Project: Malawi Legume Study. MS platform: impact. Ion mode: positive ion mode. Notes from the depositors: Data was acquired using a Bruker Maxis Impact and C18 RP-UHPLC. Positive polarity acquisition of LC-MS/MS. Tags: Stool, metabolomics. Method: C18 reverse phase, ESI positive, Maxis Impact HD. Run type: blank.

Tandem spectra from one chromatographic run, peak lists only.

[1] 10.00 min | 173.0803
#1 130.0601 232
#2 146.0715 52
#3 148.9691 43
#4 173.0777 1000

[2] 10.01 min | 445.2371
#1 107.9641 55
#2 169.0393 44
#3 195.0985 38
#4 195.9722 60
#5 218.9167 38
#6 226.9533 117
#7 230.9246 38
#8 233.0215 42
#9 234.0263 59
#10 244.9784 44
#11 306.9184 46
#12 377.1575 62
#13 378.9869 54
#14 380.9826 49
#15 399.2252 78
#16 401.1310 46
#17 442.3893 50
#18 443.1767 58
#19 443.2293 91
#20 443.2932 112
#21 443.3349 455
#22 445.2378 1000

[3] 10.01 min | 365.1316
#1 90.9769 163
#2 158.9629 132
#3 162.9976 45
#4 191.0698 21
#5 221.0745 20
#6 226.9489 134
#7 227.9651 16
#8 243.1064 29
#9 268.2941 18
#10 280.9427 19
#11 285.2993 20
#12 298.1399 24
#13 298.9735 29
#14 305.1366 14
#15 331.0690 16
#16 348.1765 19
#17 362.4415 15
#18 362.9890 14
#19 363.1785 59
#20 363.2183 24
#21 363.2514 27
#22 365.1366 1000

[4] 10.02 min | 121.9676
#1 83.0587 53
#2 95.0588 34
#3 108.9425 45
#4 121.9655 1000

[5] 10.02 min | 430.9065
#1 80.9563 66
#2 90.9763 280
#3 91.9809 45
#4 128.9513 58
#5 158.9626 240
#6 190.0218 80
#7 214.9961 47
#8 224.9722 61
#9 226.9504 1000
#10 227.9515 106
#11 233.0303 45
#12 295.1125 42
#13 295.8867 71
#14 319.2249 45
#15 320.8625 68
#16 331.7369 59
#17 363.0038 47
#18 365.1230 43
#19 380.7200 47
#20 428.3010 151
#21 429.2411 59
#22 429.2830 344

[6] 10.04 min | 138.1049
#1 79.0193 39
#2 96.0705 33
#3 98.0937 44
#4 111.0948 46
#5 121.0753 87
#6 138.1035 1000

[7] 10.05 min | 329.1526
#1 87.9776 118
#2 90.9765 207
#3 105.0036 56
#4 108.9833 56
#5 137.0570 56
#6 148.0109 185
#7 158.9632 272
#8 162.9899 58
#9 193.0721 67
#10 197.0779 53
#11 205.1653 73
#12 207.1238 51
#13 240.9712 62
#14 244.1212 56
#15 255.1105 85
#16 261.0719 56
#17 261.9396 53
#18 271.0813 58
#19 271.2827 58
#20 273.0932 58
#21 283.1487 87
#22 329.1560 1000

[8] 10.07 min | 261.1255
#1 86.9928 48
#2 90.9766 234
#3 96.0813 46
#4 123.9226 48
#5 126.0274 152
#6 127.0321 54
#7 147.0018 74
#8 149.0170 46
#9 163.1105 76
#10 188.0529 36
#11 188.1201 42
#12 189.0889 38
#13 215.1009 38
#14 216.0027 38
#15 232.0856 38
#16 244.1062 34
#17 256.8780 44
#18 261.1284 1000

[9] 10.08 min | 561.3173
#1 90.9791 82
#2 179.0510 58
#3 210.9874 60
#4 216.9222 90
#5 219.0013 88
#6 226.9483 142
#7 250.1148 62
#8 255.1655 60
#9 282.2845 144
#10 300.2282 71
#11 310.3107 103
#12 312.1600 64
#13 337.1044 129
#14 423.0700 64
#15 426.2509 62
#16 457.2726 110
#17 515.3190 86
#18 523.0746 60
#19 558.3670 88
#20 559.3041 88
#21 559.3786 1000
#22 559.5181 647

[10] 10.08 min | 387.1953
#1 93.0714 240
#2 169.0319 560
#3 169.9908 192
#4 179.1034 192
#5 181.0570 192
#6 183.0650 240
#7 190.0203 424
#8 191.0162 456
#9 196.1213 232
#10 216.9217 192
#11 218.9196 424
#12 220.1202 264
#13 226.9528 184
#14 262.0586 280
#15 341.1943 1000
#16 342.0061 192
#17 353.2505 192
#18 371.2387 272
#19 376.8046 208
#20 385.1938 536
#21 385.2562 848
#22 385.2833 856

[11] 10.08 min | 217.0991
#1 80.9469 1000
#2 82.9448 244
#3 90.9572 167
#4 90.9749 468
#5 107.9501 154
#6 113.0599 154
#7 134.0719 154
#8 135.0816 128
#9 147.9933 103
#10 148.9393 224
#11 157.0615 103
#12 158.9378 115
#13 164.0833 141
#14 188.0790 135
#15 190.1355 308
#16 215.1349 192

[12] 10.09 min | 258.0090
#1 87.9756 181
#2 90.9754 1000
#3 104.0064 109
#4 105.0022 111
#5 120.9854 57
#6 122.9798 92
#7 147.0160 157
#8 149.1133 45
#9 154.9755 62
#10 190.0206 447
#11 190.9610 60
#12 191.0143 42
#13 206.1498 49
#14 213.0178 55
#15 216.1290 45
#16 234.9981 43
#17 256.2946 53

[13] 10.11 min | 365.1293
#1 90.9770 720
#2 105.0012 56
#3 137.0535 47
#4 158.9637 465
#5 163.0009 63
#6 192.0758 70
#7 210.0707 50
#8 221.1139 70
#9 226.9237 115
#10 226.9535 1000
#11 227.9527 133
#12 233.9462 66
#13 273.1100 65
#14 279.1534 70
#15 291.1541 57
#16 299.1064 59
#17 307.1005 54
#18 363.0847 48
#19 363.1269 57
#20 363.1705 54
#21 363.2101 68
#22 363.2961 63

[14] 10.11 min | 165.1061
#1 84.0449 73
#2 107.0621 64
#3 123.0904 58
#4 124.0867 1000
#5 125.0730 115
#6 148.0893 56
#7 149.0950 76

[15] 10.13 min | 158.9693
#1 90.9755 1000

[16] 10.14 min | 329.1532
#1 87.9764 58
#2 90.9762 238
#3 104.0069 60
#4 123.0123 65
#5 134.0944 65
#6 149.0621 58
#7 158.9908 53
#8 162.9093 76
#9 165.0861 55
#10 190.9652 55
#11 191.0185 69
#12 201.1162 65
#13 204.0959 53
#14 207.1241 53
#15 243.0766 55
#16 243.0988 76
#17 257.1363 60
#18 269.1572 55
#19 290.9724 83
#20 327.1576 69
#21 327.1921 55
#22 329.1537 1000

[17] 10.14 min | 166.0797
#1 83.0625 40
#2 84.0440 105
#3 124.0864 1000
#4 125.0838 202
#5 148.0868 105
#6 149.0859 49

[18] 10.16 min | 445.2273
#1 113.0733 71
#2 132.9895 74
#3 145.0639 82
#4 157.0788 85
#5 165.0833 69
#6 179.0666 85
#7 195.9721 173
#8 213.9788 104
#9 226.9525 118
#10 233.0341 115
#11 234.0234 88
#12 243.0223 90
#13 254.9989 85
#14 263.9465 82
#15 331.9484 170
#16 398.2647 77
#17 399.2353 343
#18 399.8835 74
#19 442.3188 74
#20 443.1678 167
#21 443.2328 151
#22 443.3388 1000

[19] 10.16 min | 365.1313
#1 90.9768 238
#2 92.9787 24
#3 157.0491 26
#4 158.9666 207
#5 162.9985 22
#6 184.8911 37
#7 188.1272 22
#8 200.9954 22
#9 221.1126 32
#10 226.9530 254
#11 231.0601 22
#12 243.0944 74
#13 244.1909 22
#14 265.0257 38
#15 299.9484 29
#16 303.0823 27
#17 307.1799 24
#18 335.1242 32
#19 336.2442 26
#20 363.1777 86
#21 363.2251 23
#22 365.1366 1000

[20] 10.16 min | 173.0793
#1 80.9464 56
#2 114.0940 95
#3 130.0611 241
#4 133.0792 106
#5 134.0781 81
#6 173.0781 1000

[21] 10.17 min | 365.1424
#1 90.9767 895
#2 97.0584 77
#3 120.9818 80
#4 142.1619 77
#5 158.9610 462
#6 184.8680 74
#7 184.8955 83
#8 191.0158 74
#9 210.1109 77
#10 223.9311 77
#11 226.9490 1000
#12 227.9551 199
#13 230.9830 77
#14 231.0595 77
#15 233.0281 83
#16 295.8656 99
#17 296.0341 106
#18 309.1279 77
#19 320.1673 106
#20 349.3002 77
#21 363.1580 125
#22 363.1893 144

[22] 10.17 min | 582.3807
#1 87.0440 869
#2 167.0328 395
#3 191.0695 421
#4 195.9716 566
#5 218.9201 369
#6 226.9413 408
#7 233.0264 513
#8 247.1402 369
#9 252.8804 382
#10 263.9578 1000
#11 264.9533 448
#12 310.3041 369
#13 312.1829 355
#14 331.9421 671
#15 352.9973 395
#16 399.8984 382
#17 399.9420 724
#18 515.3188 408
#19 515.8923 382
#20 579.4989 461
#21 580.3090 369
#22 580.3834 421

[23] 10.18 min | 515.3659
#1 139.0998 260
#2 158.9646 604
#3 176.0670 260
#4 198.0267 365
#5 215.1275 302
#6 222.9811 375
#7 227.9576 260
#8 237.9823 260
#9 263.9628 1000
#10 295.0190 292
#11 299.9463 573
#12 331.9449 583
#13 368.9407 281
#14 421.6874 323
#15 445.1136 292
#16 472.3194 385
#17 473.0605 281
#18 475.0321 281
#19 512.3661 260
#20 512.5179 271
#21 513.2615 302
#22 513.2859 396

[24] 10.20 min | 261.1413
#1 90.9736 526
#2 91.9803 135
#3 124.0876 154
#4 126.0298 1000
#5 127.0234 173
#6 144.0357 141
#7 148.0049 147
#8 148.0664 167
#9 151.0468 147
#10 189.0922 147
#11 192.0014 147
#12 192.1494 135
#13 195.9689 135
#14 203.1269 154
#15 206.1220 154
#16 220.1404 141
#17 259.1155 237

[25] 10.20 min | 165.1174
#1 84.0427 40
#2 123.0834 40
#3 124.0864 1000
#4 125.0719 105
#5 133.0794 44
#6 148.0870 59
#7 149.0852 76

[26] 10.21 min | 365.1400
#1 80.9462 19
#2 90.9767 135
#3 103.0678 22
#4 158.9644 111
#5 159.9513 17
#6 162.9964 21
#7 189.0135 18
#8 210.0963 23
#9 222.1502 22
#10 226.8243 31
#11 226.9524 113
#12 231.0581 18
#13 245.0759 19
#14 259.0338 17
#15 290.1736 17
#16 303.1166 18
#17 309.1687 17
#18 320.2452 22
#19 320.7451 20
#20 343.6693 17
#21 363.1864 41
#22 365.1362 1000

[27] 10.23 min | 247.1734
#1 121.0750 62
#2 123.8975 51
#3 124.0871 1000
#4 125.0923 87
#5 147.0002 49
#6 148.0880 250
#7 155.0716 74
#8 162.1113 74
#9 162.9918 45
#10 165.1162 79
#11 178.0078 45
#12 188.1008 49
#13 206.1390 125
#14 223.9722 57
#15 229.1045 59
#16 245.0961 59

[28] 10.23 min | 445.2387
#1 90.9758 100
#2 97.0649 37
#3 130.8486 40
#4 152.9687 42
#5 158.9613 51
#6 185.8889 46
#7 195.9680 51
#8 243.9418 66
#9 247.0860 39
#10 256.0155 61
#11 259.0374 84
#12 263.9593 179
#13 309.1263 42
#14 331.9188 43
#15 333.1062 94
#16 344.1763 39
#17 349.1663 61
#18 376.9826 45
#19 399.2453 82
#20 399.9276 99
#21 443.3320 521
#22 445.2399 1000

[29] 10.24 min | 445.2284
#1 105.0009 88
#2 106.9541 82
#3 132.9796 85
#4 177.0899 88
#5 195.9636 100
#6 213.9760 111
#7 226.9513 161
#8 233.0213 196
#9 234.0197 85
#10 259.0341 126
#11 263.9527 111
#12 289.1145 82
#13 331.9415 117
#14 341.2038 126
#15 399.2453 100
#16 399.9366 85
#17 442.3668 91
#18 442.5184 126
#19 443.1390 85
#20 443.2293 91
#21 443.2701 188
#22 443.3368 1000

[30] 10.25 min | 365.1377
#1 90.9755 137
#2 101.0727 16
#3 108.9896 22
#4 111.0829 14
#5 120.9890 18
#6 137.0502 17
#7 158.8367 24
#8 158.9624 148
#9 158.9937 20
#10 163.0030 36
#11 163.0582 16
#12 213.9796 14
#13 226.9503 185
#14 230.9861 15
#15 293.1411 15
#16 296.0959 20
#17 296.9956 14
#18 309.1622 16
#19 321.2027 16
#20 363.1659 23
#21 363.2516 22
#22 365.1379 1000

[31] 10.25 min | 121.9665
#1 80.9391 65
#2 82.0651 75
#3 82.9355 95
#4 98.9517 133
#5 121.9662 1000

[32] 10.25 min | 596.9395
#1 133.0882 97
#2 195.9718 272
#3 213.9813 243
#4 226.9524 158
#5 235.9619 285
#6 251.0921 80
#7 263.9589 129
#8 322.9187 80
#9 331.9500 321
#10 362.9404 92
#11 368.9491 246
#12 386.9636 90
#13 399.9304 90
#14 408.9490 95
#15 453.1840 105
#16 471.4005 102
#17 483.1242 80
#18 504.9261 1000
#19 505.9304 158
#20 541.4310 78
#21 593.5468 83
#22 595.3114 117

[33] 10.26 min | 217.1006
#1 80.9479 202
#2 82.9441 94
#3 87.9766 27
#4 90.9794 97
#5 95.0642 30
#6 98.9558 25
#7 132.9714 26
#8 148.0130 33
#9 174.1082 25
#10 176.0989 33
#11 177.1457 34
#12 217.1034 1000

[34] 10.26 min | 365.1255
#1 90.9768 932
#2 125.0716 118
#3 134.9993 90
#4 158.9410 93
#5 158.9642 1000
#6 162.9888 97
#7 179.0670 100
#8 226.9513 706
#9 227.9569 190
#10 229.0017 111
#11 229.0815 115
#12 230.9833 140
#13 237.1125 143
#14 258.9297 118
#15 307.1887 201
#16 313.9073 97
#17 316.9751 104
#18 321.1585 100
#19 322.3023 118
#20 363.0713 125
#21 363.1198 125
#22 363.1819 247

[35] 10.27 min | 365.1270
#1 90.9767 547
#2 91.9821 96
#3 158.9635 648
#4 162.0121 66
#5 162.9986 239
#6 176.9705 113
#7 195.9758 93
#8 205.1144 69
#9 213.9809 99
#10 217.1186 71
#11 226.9508 1000
#12 227.9559 159
#13 229.0937 77
#14 231.0572 159
#15 250.9804 74
#16 265.1682 91
#17 292.1547 69
#18 303.1570 82
#19 303.2427 71
#20 345.2462 102
#21 363.1496 69
#22 363.2123 124

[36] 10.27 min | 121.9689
#1 80.0398 76
#2 85.0495 61
#3 94.0361 53
#4 121.9665 1000

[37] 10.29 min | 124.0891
#1 83.0592 19
#2 107.0606 6
#3 124.0866 1000

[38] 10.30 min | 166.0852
#1 107.0642 56
#2 124.0866 1000
#3 125.0712 129
#4 148.0874 41

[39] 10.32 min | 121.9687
#1 81.0541 45
#2 103.9378 45
#3 105.8624 32
#4 121.9654 1000

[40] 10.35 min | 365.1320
#1 90.9768 187
#2 91.9806 15
#3 97.8563 20
#4 158.9642 133
#5 161.1201 19
#6 162.9741 27
#7 162.9973 26
#8 163.9989 16
#9 177.0864 18
#10 184.8995 22
#11 195.9689 17
#12 211.0909 22
#13 226.9503 114
#14 227.9566 22
#15 228.0669 18
#16 230.9895 22
#17 243.1599 19
#18 263.1281 30
#19 319.0517 21
#20 335.1462 20
#21 363.2083 22
#22 365.1347 1000

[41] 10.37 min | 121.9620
#1 83.0600 1000

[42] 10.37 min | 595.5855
#1 87.9773 174
#2 90.9774 249
#3 135.0031 242
#4 158.9650 229
#5 195.9683 393
#6 213.9816 215
#7 226.9510 304
#8 235.9656 495
#9 263.9631 386
#10 294.9474 119
#11 310.3071 157
#12 312.3207 157
#13 331.9473 457
#14 368.9526 659
#15 386.9602 345
#16 399.9349 147
#17 436.9395 212
#18 504.9251 1000
#19 506.9327 136
#20 593.3355 188
#21 593.5889 160
#22 593.7120 116

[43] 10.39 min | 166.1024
#1 84.0437 69
#2 124.0872 1000
#3 125.0824 119
#4 148.0860 47
#5 149.0810 44

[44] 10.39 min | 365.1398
#1 90.9761 166
#2 132.9914 14
#3 147.0195 15
#4 158.9348 18
#5 158.9649 103
#6 159.9679 21
#7 162.9987 73
#8 164.0766 26
#9 183.0668 15
#10 184.8801 16
#11 195.9686 17
#12 226.9508 184
#13 230.9827 23
#14 293.1816 14
#15 305.1209 14
#16 305.1714 19
#17 321.1614 14
#18 321.9277 15
#19 324.0680 19
#20 363.1785 24
#21 363.2242 13
#22 365.1352 1000

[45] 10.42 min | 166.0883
#1 124.0875 1000
#2 125.0794 138
#3 148.0893 48

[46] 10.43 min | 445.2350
#1 90.9766 47
#2 107.9656 42
#3 171.1374 33
#4 175.0355 35
#5 191.0186 33
#6 197.0844 54
#7 210.0686 35
#8 211.0954 37
#9 226.9517 45
#10 233.0808 35
#11 234.0166 36
#12 235.9528 40
#13 315.0610 35
#14 317.2124 40
#15 331.9518 70
#16 389.1674 47
#17 393.6582 32
#18 399.2345 36
#19 443.1855 36
#20 443.2250 47
#21 443.3365 420
#22 445.2391 1000

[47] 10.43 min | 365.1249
#1 90.9776 658
#2 95.0504 101
#3 132.9823 84
#4 137.0542 84
#5 147.0118 87
#6 151.9816 101
#7 158.9614 415
#8 160.9715 101
#9 162.9981 84
#10 182.8965 84
#11 226.9512 1000
#12 227.9594 226
#13 231.0685 105
#14 243.0970 122
#15 275.1603 206
#16 285.1234 111
#17 296.1125 101
#18 299.9616 132
#19 305.1788 105
#20 307.1228 91
#21 347.1863 94
#22 363.1571 171

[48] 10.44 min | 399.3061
#1 87.9753 51
#2 90.9781 64
#3 123.0954 44
#4 147.0133 75
#5 183.0660 39
#6 187.0252 47
#7 195.9684 48
#8 212.0419 64
#9 213.0718 70
#10 224.1352 50
#11 226.9478 87
#12 233.0283 98
#13 233.0586 44
#14 288.1102 39
#15 331.9448 81
#16 347.9784 61
#17 353.2296 53
#18 367.0033 45
#19 397.2016 106
#20 397.2832 58
#21 397.3482 44
#22 399.3074 1000

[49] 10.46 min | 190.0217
#1 87.0196 51
#2 87.9757 296
#3 104.0081 1000
#4 105.0092 101
#5 120.9855 45
#6 122.0210 168
#7 122.0860 59
#8 123.0106 63
#9 124.0846 51
#10 125.0674 42
#11 130.0279 49
#12 147.0155 67
#13 148.0072 140
#14 148.0831 43
#15 149.0878 42
#16 150.1041 93
#17 162.1042 45
#18 172.0894 55
#19 173.1084 113
#20 190.0190 59

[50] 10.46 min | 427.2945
#1 90.9765 534
#2 110.0319 124
#3 135.0004 120
#4 147.0118 179
#5 155.9732 150
#6 158.9623 316
#7 176.0426 137
#8 182.9976 124
#9 193.0806 145
#10 222.9685 205
#11 226.9516 1000
#12 233.0253 231
#13 245.0264 137
#14 261.0341 124
#15 279.1193 128
#16 341.0580 158
#17 357.1426 128
#18 361.1710 197
#19 380.8996 115
#20 425.1732 141
#21 425.2364 179
#22 425.2858 137

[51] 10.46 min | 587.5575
#1 80.9493 78
#2 152.0096 62
#3 168.0718 59
#4 195.9673 77
#5 214.0402 46
#6 233.0239 65
#7 235.9678 96
#8 253.9248 83
#9 263.9554 65
#10 268.9442 49
#11 289.1029 52
#12 315.1873 91
#13 347.0184 52
#14 367.6540 46
#15 368.9976 55
#16 428.9114 46
#17 474.0098 67
#18 494.8947 67
#19 496.9053 52
#20 553.8717 59
#21 561.3307 54
#22 587.5495 1000

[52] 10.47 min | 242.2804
#1 85.0955 84
#2 87.9799 55
#3 90.9785 188
#4 105.0302 101
#5 107.9623 218
#6 137.0788 58
#7 149.1293 71
#8 152.9553 65
#9 159.0930 88
#10 183.0758 94
#11 187.1278 81
#12 195.9692 208
#13 197.1020 62
#14 202.0992 78
#15 213.9729 75
#16 242.2824 1000

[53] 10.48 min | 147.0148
#1 121.9661 79
#2 123.9643 1000

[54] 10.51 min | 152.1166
#1 95.0592 70
#2 109.8973 60
#3 111.0438 86
#4 124.0862 63
#5 152.1179 1000

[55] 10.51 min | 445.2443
#1 80.9455 46
#2 90.9743 44
#3 105.0068 34
#4 119.0516 41
#5 153.0477 34
#6 173.0170 34
#7 195.9746 97
#8 226.9465 51
#9 233.0216 59
#10 241.9809 44
#11 243.9339 36
#12 255.0558 41
#13 263.9560 70
#14 315.0865 46
#15 379.1662 42
#16 389.1660 68
#17 399.2244 42
#18 420.3592 35
#19 443.2341 187
#20 443.3329 494
#21 443.5031 39
#22 445.2409 1000

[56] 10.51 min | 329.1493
#1 81.0708 220
#2 90.9782 1000
#3 135.0004 208
#4 137.0951 226
#5 158.9664 296
#6 165.1100 164
#7 177.1080 170
#8 191.0701 220
#9 195.9742 145
#10 197.0785 283
#11 203.0559 226
#12 205.1182 164
#13 213.9799 157
#14 223.1010 176
#15 235.1332 157
#16 253.0973 145
#17 263.9585 145
#18 283.1503 258
#19 287.0482 157
#20 293.2083 170
#21 327.2155 358
#22 327.3742 164

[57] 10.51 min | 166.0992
#1 124.0863 1000
#2 125.0727 97
#3 125.0875 81
#4 166.0976 916
